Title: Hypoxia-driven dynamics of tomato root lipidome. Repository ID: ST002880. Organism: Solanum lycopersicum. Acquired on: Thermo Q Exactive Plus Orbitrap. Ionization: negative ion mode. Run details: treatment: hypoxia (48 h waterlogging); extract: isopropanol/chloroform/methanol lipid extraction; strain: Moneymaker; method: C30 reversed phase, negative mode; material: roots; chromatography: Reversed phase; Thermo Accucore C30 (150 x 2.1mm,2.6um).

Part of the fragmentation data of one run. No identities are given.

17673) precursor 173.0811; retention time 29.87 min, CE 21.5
mz	rel. int.
52.9940	2
57.0330	3
59.0122	6
70.0489	4
70.0530	25
76.9573	4
78.9531	8
99.9243	4
111.0801	56
112.0836	3
112.9843	11
127.1116	5
128.8807	4
129.0547	3
129.0909	5
129.8780	6
173.0811	100

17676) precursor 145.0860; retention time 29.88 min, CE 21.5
mz	rel. int.
70.0503	18
70.0545	6
83.0487	22
99.0801	10
99.9242	6
100.9323	42
101.0595	26
101.9327	4
102.0333	3
115.9194	100
116.9197	9
116.9272	5
130.0264	3
145.0859	17

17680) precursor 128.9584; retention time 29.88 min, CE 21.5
mz	rel. int.
61.9868	20
75.9973	19
85.0279	100
101.0231	28

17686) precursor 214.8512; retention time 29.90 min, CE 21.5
mz	rel. int.
182.8590	100
214.8492	18

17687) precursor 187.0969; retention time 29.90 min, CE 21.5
mz	rel. int.
59.0124	2
99.9243	5
100.9324	2
115.9195	4
116.9271	2
125.0596	2
125.0959	47
126.0992	3
142.8969	6
142.9431	1
143.0700	2
143.8978	8
158.8918	11
159.8929	16
168.1729	1
169.0861	2
175.9416	1
180.1701	1
187.0969	100

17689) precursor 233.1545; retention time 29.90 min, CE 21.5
mz	rel. int.
83.0486	2
100.9326	1
112.9842	11
138.9988	30
139.8939	2
144.9511	2
158.8930	2
158.9304	1
159.0653	2
159.8923	2
167.9734	1
176.9413	2
188.9417	6
200.8659	6
200.9394	7
201.8640	3
201.9403	9
216.1961	1
219.1956	1
233.1553	100

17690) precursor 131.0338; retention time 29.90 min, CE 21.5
mz	rel. int.
69.8771	12
85.0644	35
87.0438	100
99.9243	19
113.9249	50
118.8396	12
131.0338	48

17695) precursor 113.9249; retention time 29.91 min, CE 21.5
mz	rel. int.
57.0331	3
59.0486	6
68.9943	100
69.9976	93
70.0280	2
97.9298	2
113.9248	29

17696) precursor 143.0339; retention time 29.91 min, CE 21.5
mz	rel. int.
61.9869	100
99.0437	56
113.9249	87
143.0341	68

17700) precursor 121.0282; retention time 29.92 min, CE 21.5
mz	rel. int.
59.8865	2
94.0283	2
121.0282	100

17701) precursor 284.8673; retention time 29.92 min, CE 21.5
mz	rel. int.
112.9842	8
158.8895	13
252.8771	100
284.8657	3

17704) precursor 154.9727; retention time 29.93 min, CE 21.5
mz	rel. int.
58.9900	10
60.9856	26
68.9943	17
101.0369	3
111.0800	2
112.9843	100
154.9730	3

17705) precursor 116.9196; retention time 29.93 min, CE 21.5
mz	rel. int.
73.0280	32
99.9244	100
100.9245	8

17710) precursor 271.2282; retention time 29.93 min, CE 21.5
mz	rel. int.
59.0122	2
68.9942	6
112.9843	100
225.2221	3
271.2282	66

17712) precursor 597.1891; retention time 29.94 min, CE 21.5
mz	rel. int.
58.9106	4
100.9321	16
112.9841	14
115.9193	45
158.9744	100
229.1903	5
314.3125	4
505.5010	6

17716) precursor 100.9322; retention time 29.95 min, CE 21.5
mz	rel. int.
57.0329	3
61.0866	2
70.8918	9
89.8968	2
100.9322	100

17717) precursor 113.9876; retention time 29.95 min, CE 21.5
mz	rel. int.
57.0330	6
59.0487	6
68.9943	100
69.9976	85
71.0127	2
97.9299	5
113.9875	18

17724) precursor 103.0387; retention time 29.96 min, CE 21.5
mz	rel. int.
57.0331	100
59.0123	7
59.0487	29
61.9868	10
103.0386	26

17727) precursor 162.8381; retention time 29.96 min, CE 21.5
mz	rel. int.
65.0695	3
71.0125	3
118.9916	10
119.0132	3
119.0489	14
162.8384	100

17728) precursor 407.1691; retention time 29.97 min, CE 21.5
mz	rel. int.
56.9058	4
68.9940	8
86.8953	5
112.9843	100
327.6948	5

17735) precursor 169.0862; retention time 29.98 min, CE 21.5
mz	rel. int.
69.8839	9
69.8880	25
71.0124	3
71.0486	10
83.0485	5
97.0646	5
123.0802	5
125.0594	8
125.0959	100
134.8650	8
134.8936	7
163.1191	3
169.0861	44

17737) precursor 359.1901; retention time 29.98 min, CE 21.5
mz	rel. int.
90.8930	23
112.9844	84
128.8515	33
233.1657	100
261.7875	31
295.1829	49

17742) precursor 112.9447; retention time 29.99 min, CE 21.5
mz	rel. int.
59.0488	3
68.9943	100

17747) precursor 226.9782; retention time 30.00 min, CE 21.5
mz	rel. int.
68.9942	8
69.0371	6
112.9842	100

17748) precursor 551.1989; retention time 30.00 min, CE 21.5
mz	rel. int.
68.9943	10
112.9842	100

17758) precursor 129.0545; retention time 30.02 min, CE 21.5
mz	rel. int.
55.9626	23
85.0281	100
93.1215	25
101.0231	32
129.0548	49

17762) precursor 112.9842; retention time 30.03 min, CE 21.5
mz	rel. int.
68.9943	100
112.9842	9

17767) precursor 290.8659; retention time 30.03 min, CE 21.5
mz	rel. int.
112.9845	2
164.8880	12
258.8759	100
290.8665	2

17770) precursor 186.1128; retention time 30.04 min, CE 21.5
mz	rel. int.
59.0123	2
93.9368	2
95.8830	2
112.9839	2
115.9193	2
125.0594	2
125.0959	61
142.8971	10
143.0700	2
152.9586	2
158.8920	11
169.0862	2
186.1127	100

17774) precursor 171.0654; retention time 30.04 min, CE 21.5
mz	rel. int.
68.9386	6
68.9943	9
74.9605	33
76.9561	55
83.0411	5
109.0645	8
112.9843	100
117.0078	8
127.0753	73
127.1114	11
134.8929	6
171.0653	47

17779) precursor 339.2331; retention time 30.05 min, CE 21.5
mz	rel. int.
163.1115	4
339.2331	100

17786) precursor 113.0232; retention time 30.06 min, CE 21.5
mz	rel. int.
59.0487	2
68.9943	100

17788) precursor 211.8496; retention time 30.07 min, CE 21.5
mz	rel. int.
118.9226	2
167.1070	2
179.8584	100
180.8585	39
211.8487	16

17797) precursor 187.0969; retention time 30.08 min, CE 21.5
mz	rel. int.
59.0123	2
87.8690	1
99.9246	4
110.9733	1
112.9839	1
115.9195	3
116.9271	3
125.0597	2
125.0959	45
126.0995	4
142.8970	9
143.0697	3
143.8979	11
158.8918	12
159.8928	13
169.0860	2
187.0969	100

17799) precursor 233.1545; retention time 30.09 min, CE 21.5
mz	rel. int.
71.0813	1
83.0487	2
97.0645	2
100.9244	2
112.9842	10
120.0805	1
137.0027	1
138.9989	30
144.9518	2
157.8844	1
158.8938	1
159.0658	1
159.8929	3
176.9415	1
188.9419	9
200.8663	6
200.9396	6
201.8646	3
201.9405	7
203.0403	1
215.1560	1
233.1553	100

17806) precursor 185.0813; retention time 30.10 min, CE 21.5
mz	rel. int.
115.9184	9
123.0804	11
125.0959	29
138.8899	12
139.1043	8
140.8987	62
141.0910	97
156.8940	100
165.8607	8
185.0812	88

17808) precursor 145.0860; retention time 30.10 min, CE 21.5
mz	rel. int.
83.0487	21
99.0802	13
99.9243	4
100.9322	43
101.0594	23
101.9323	5
115.9194	100
116.9194	13
116.9273	7
145.0864	18

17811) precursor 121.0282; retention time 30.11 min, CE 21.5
mz	rel. int.
71.1032	9
81.9969	2
94.0285	3
121.0282	100

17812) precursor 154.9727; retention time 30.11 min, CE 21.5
mz	rel. int.
58.9900	11
60.9856	27
68.9943	20
111.0438	3
111.0801	4
112.9843	100
154.9724	2

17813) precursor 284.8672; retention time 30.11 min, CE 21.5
mz	rel. int.
112.9841	6
158.8893	13
252.8771	100
284.8672	4

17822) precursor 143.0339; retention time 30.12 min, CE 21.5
mz	rel. int.
61.9870	69
70.0197	34
99.0436	68
113.9248	100

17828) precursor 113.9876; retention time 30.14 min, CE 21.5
mz	rel. int.
57.0331	4
59.0487	6
68.9943	100
69.9976	93
97.9301	3
113.9875	20

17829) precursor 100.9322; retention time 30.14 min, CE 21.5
mz	rel. int.
55.0725	2
100.9322	100

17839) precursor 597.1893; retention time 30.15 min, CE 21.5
mz	rel. int.
68.9941	4
69.9118	16
69.9161	31
100.9322	13
112.9843	16
115.9195	35
158.9746	100
309.2530	6
309.9020	8
333.3643	4

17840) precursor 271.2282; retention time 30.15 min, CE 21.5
mz	rel. int.
68.9944	4
112.9843	100
177.8441	4
271.2281	65

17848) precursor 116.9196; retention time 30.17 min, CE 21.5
mz	rel. int.
73.0280	35
99.0072	6
99.9244	100
100.9246	8

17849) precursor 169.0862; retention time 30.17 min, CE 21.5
mz	rel. int.
71.0488	10
97.0645	8
101.1154	3
125.0598	8
125.0960	100
126.0995	4
134.8638	6
134.8931	6
169.0862	43

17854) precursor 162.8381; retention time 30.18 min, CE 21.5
mz	rel. int.
71.0016	16
118.9913	6
119.0490	9
162.8384	100

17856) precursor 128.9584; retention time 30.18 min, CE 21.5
mz	rel. int.
69.0171	18
85.0279	100
101.0231	29

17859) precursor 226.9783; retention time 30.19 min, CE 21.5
mz	rel. int.
68.9943	8
69.0361	6
112.9843	100

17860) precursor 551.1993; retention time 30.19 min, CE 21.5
mz	rel. int.
68.9943	10
112.9843	100
